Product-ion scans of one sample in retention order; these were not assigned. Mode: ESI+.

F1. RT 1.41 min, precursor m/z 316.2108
[85.064,6.1]
[105.031,33.0]
[115.038,7.6]
[149.057,100.0]
[150.063,6.4]
[159.065,20.8]
[176.089,9.8]
[216.121,42.0]
[316.207,8.4]

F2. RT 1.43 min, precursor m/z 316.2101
[99.043,10.1]
[105.032,65.4]
[115.036,10.5]
[149.058,100.0]
[150.062,16.7]
[159.062,25.5]
[176.090,21.1]
[216.121,48.0]
[316.210,14.6]

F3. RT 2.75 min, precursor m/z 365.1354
[305.156,46.9]
[306.154,4.8]
[363.162,100.0]
[365.133,33.3]

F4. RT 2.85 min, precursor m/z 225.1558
[95.057,11.4]
[96.067,26.3]
[109.073,14.2]
[136.099,4.5]
[179.152,38.4]
[180.158,6.7]
[207.147,100.0]
[208.148,6.1]
[225.159,22.9]

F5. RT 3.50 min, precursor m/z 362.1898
[105.030,10.2]
[160.989,10.6]
[167.069,9.1]
[207.052,9.0]
[211.062,11.0]
[219.095,10.3]
[347.196,10.3]
[359.680,9.6]
[360.181,18.2]
[362.189,100.0]

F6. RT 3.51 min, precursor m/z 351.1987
[89.058,32.4]
[133.081,33.2]
[233.077,36.9]
[333.162,54.1]
[349.166,100.0]

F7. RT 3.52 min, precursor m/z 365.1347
[109.099,13.8]
[133.073,15.2]
[218.127,69.4]
[236.137,33.4]
[243.102,13.7]
[307.154,16.0]
[308.141,17.2]
[345.122,13.8]
[347.198,16.2]
[348.205,13.0]
[349.166,15.7]
[349.192,23.6]
[362.693,23.1]
[363.212,22.3]
[365.132,100.0]

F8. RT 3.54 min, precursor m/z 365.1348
[90.061,22.2]
[133.086,23.8]
[153.051,25.3]
[165.051,20.9]
[243.095,19.6]
[279.155,25.1]
[309.163,22.0]
[349.199,64.4]
[363.139,24.8]
[363.176,67.2]
[365.138,100.0]

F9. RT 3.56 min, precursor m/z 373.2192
[95.084,16.9]
[107.084,14.5]
[109.099,70.6]
[110.101,7.8]
[119.084,18.3]
[121.099,8.4]
[123.078,13.4]
[123.114,10.1]
[125.094,10.2]
[133.099,20.3]
[135.114,100.0]
[136.118,8.0]
[137.094,26.1]
[149.131,10.6]
[151.109,15.5]
[151.146,25.3]
[153.126,7.3]
[171.100,13.9]
[175.146,50.7]
[193.156,71.2]
[194.160,10.2]
[211.167,45.4]

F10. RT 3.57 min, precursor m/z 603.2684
[227.057,35.4]
[245.068,42.4]
[263.079,30.8]
[395.202,5.1]
[415.163,100.0]
[416.166,21.8]
[417.168,4.7]

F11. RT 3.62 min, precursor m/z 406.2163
[171.066,8.3]
[223.165,8.5]
[245.064,11.1]
[389.197,11.6]
[391.207,17.3]
[406.215,100.0]

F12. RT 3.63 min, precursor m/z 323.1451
[97.062,8.2]
[121.034,7.7]
[123.039,9.7]
[149.058,15.6]
[151.075,10.6]
[153.088,9.2]
[178.997,11.9]
[180.099,7.6]
[225.109,9.3]
[239.090,8.5]
[264.190,8.4]
[288.194,8.7]
[306.207,9.6]
[321.130,51.6]
[321.168,100.0]

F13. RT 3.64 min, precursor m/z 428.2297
[133.084,2.2]
[151.109,1.3]
[175.108,1.2]
[203.105,1.2]
[227.059,1.3]
[233.069,2.0]
[234.077,1.4]
[253.093,1.5]
[277.096,1.8]
[425.242,3.6]
[425.722,5.5]
[426.253,2.0]
[428.229,100.0]

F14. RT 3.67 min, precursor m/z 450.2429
[89.059,1.4]
[144.073,0.6]
[177.109,0.6]
[218.099,0.6]
[233.067,1.7]
[240.110,0.8]
[251.079,1.2]
[262.122,0.7]
[271.149,0.7]
[277.095,0.7]
[283.147,0.6]
[305.157,0.6]
[365.154,0.6]
[375.195,0.6]
[425.721,0.9]
[435.233,0.6]
[447.234,4.5]
[447.736,2.0]
[448.238,0.9]
[450.242,100.0]

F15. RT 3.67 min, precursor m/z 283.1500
[107.086,3.1]
[109.101,3.0]
[121.062,3.5]
[127.109,15.9]
[182.067,3.0]
[184.168,68.8]
[281.172,8.3]
[283.149,100.0]

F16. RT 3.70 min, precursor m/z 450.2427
[89.059,13.5]
[123.081,3.6]
[133.086,7.7]
[177.108,6.4]
[193.007,3.7]
[234.077,3.8]
[239.089,3.9]
[306.157,3.8]
[447.238,7.1]
[447.736,6.2]
[450.243,100.0]

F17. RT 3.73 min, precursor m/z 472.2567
[105.033,6.0]
[149.058,32.1]
[150.061,4.9]
[182.971,3.9]
[220.988,5.7]
[233.077,47.3]
[234.077,4.5]
[238.998,9.6]
[261.108,39.0]
[262.114,3.5]
[263.017,4.9]
[263.124,23.2]
[264.127,2.9]
[265.016,18.7]
[265.138,12.6]
[266.019,2.6]
[279.138,3.2]
[283.023,15.6]
[447.742,3.0]
[469.243,5.6]
[469.748,3.4]
[472.255,100.0]

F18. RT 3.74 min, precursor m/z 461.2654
[89.058,15.7]
[105.031,100.0]
[145.015,10.5]
[149.055,6.5]
[160.990,32.1]
[163.025,12.5]
[179.001,19.1]
[185.016,7.5]
[197.011,17.0]
[211.033,30.4]
[229.042,26.7]
[230.067,7.5]
[233.076,30.6]
[234.079,6.2]
[249.047,21.7]
[249.113,7.0]
[249.145,9.2]
[253.143,6.4]
[255.057,30.0]
[267.051,28.1]
[273.069,27.5]
[285.062,14.5]

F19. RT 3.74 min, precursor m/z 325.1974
[105.032,48.4]
[106.035,3.3]
[135.080,3.2]
[147.048,6.6]
[149.056,9.7]
[160.989,6.3]
[178.999,4.6]
[181.036,4.4]
[189.036,6.1]
[191.072,13.3]
[197.010,4.1]
[207.049,7.9]
[222.078,11.8]
[225.062,6.7]
[230.068,4.8]
[233.063,3.7]
[249.041,4.0]
[251.075,10.7]
[252.079,3.5]
[285.063,3.2]
[323.183,9.1]
[325.197,100.0]

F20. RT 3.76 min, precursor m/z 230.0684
[77.037,8.3]
[100.989,6.7]
[105.032,72.4]
[106.034,5.6]
[117.000,5.8]
[145.016,10.7]
[147.981,17.4]
[149.058,27.9]
[160.989,100.0]
[161.993,6.4]
[163.025,6.7]
[165.992,10.6]
[179.000,79.9]
[180.002,6.8]
[184.004,4.7]
[197.011,56.7]
[198.014,4.2]
[215.021,24.4]

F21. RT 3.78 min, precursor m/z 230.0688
[77.036,13.3]
[95.049,4.5]
[100.989,6.0]
[105.032,84.8]
[117.002,6.2]
[145.017,5.6]
[147.982,12.9]
[149.059,42.4]
[150.061,5.4]
[160.990,100.0]
[161.992,10.7]
[165.992,12.1]
[179.000,66.0]
[180.001,4.1]
[184.004,12.1]
[197.010,62.3]
[198.017,7.1]
[215.020,14.5]

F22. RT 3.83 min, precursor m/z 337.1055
[105.032,4.7]
[221.080,33.5]
[235.095,12.8]
[279.126,4.8]
[335.182,100.0]
[337.104,27.3]

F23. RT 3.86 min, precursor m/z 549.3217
[89.059,13.8]
[133.086,18.6]
[144.076,10.9]
[166.092,4.6]
[177.113,12.6]
[181.047,4.8]
[233.079,15.4]
[235.094,4.3]
[337.107,100.0]
[338.108,20.0]
[339.112,5.9]

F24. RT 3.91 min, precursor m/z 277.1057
[84.959,5.5]
[107.047,4.9]
[145.015,5.6]
[277.106,100.0]

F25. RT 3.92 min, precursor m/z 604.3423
[89.058,2.5]
[102.066,1.5]
[124.081,1.5]
[133.086,5.5]
[146.094,1.4]
[155.100,1.6]
[177.113,3.8]
[221.140,1.4]
[277.108,2.6]
[289.147,1.3]
[295.150,1.5]
[317.136,1.0]
[337.106,2.5]
[349.199,1.4]
[351.183,2.5]
[365.139,1.6]
[366.148,1.7]
[377.167,1.1]
[601.335,1.1]
[602.341,1.4]
[604.341,100.0]

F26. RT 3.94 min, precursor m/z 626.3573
[479.002,4.2]
[541.015,10.1]
[623.039,100.0]
[624.042,26.3]
[626.355,77.1]

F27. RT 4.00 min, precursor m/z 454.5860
[89.058,24.1]
[125.097,11.8]
[133.085,51.4]
[178.999,13.8]
[229.071,11.1]
[237.109,100.0]
[238.114,45.6]
[351.188,12.1]
[435.281,19.0]
[436.275,23.8]
[451.267,23.7]
[452.267,57.8]

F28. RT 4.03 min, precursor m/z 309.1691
[82.062,4.1]
[95.083,4.6]
[107.068,4.4]
[107.084,10.1]
[143.084,4.2]
[156.075,5.0]
[161.095,4.8]
[192.136,5.8]
[194.155,5.5]
[236.196,4.3]
[264.195,4.1]
[264.231,9.9]
[290.209,7.3]
[292.227,100.0]
[293.230,20.9]
[307.151,6.8]
[307.182,6.2]
[309.166,25.6]

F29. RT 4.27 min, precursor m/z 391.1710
[83.083,5.9]
[93.069,3.9]
[97.099,6.6]
[111.078,7.4]
[125.092,6.6]
[129.091,4.0]
[139.074,5.0]
[157.083,12.9]
[171.100,4.8]
[203.128,5.7]
[213.109,4.0]
[217.142,4.9]
[227.125,3.8]
[231.122,3.5]
[245.135,6.4]
[262.114,5.5]
[277.136,2.9]
[335.183,3.8]
[355.203,3.9]
[373.220,7.5]
[389.190,5.8]
[391.170,100.0]

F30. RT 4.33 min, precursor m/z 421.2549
[240.121,7.1]
[333.088,7.1]
[351.207,11.1]
[419.237,67.8]
[421.252,100.0]

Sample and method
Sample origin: Homo sapiens
Mass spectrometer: maXis
Preparation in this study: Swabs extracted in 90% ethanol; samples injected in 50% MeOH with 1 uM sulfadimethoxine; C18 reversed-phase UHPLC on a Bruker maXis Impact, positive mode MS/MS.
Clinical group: pregnant
Method: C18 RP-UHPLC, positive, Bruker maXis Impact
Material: rectal swab
Treatment: before probiotic supplement
Title: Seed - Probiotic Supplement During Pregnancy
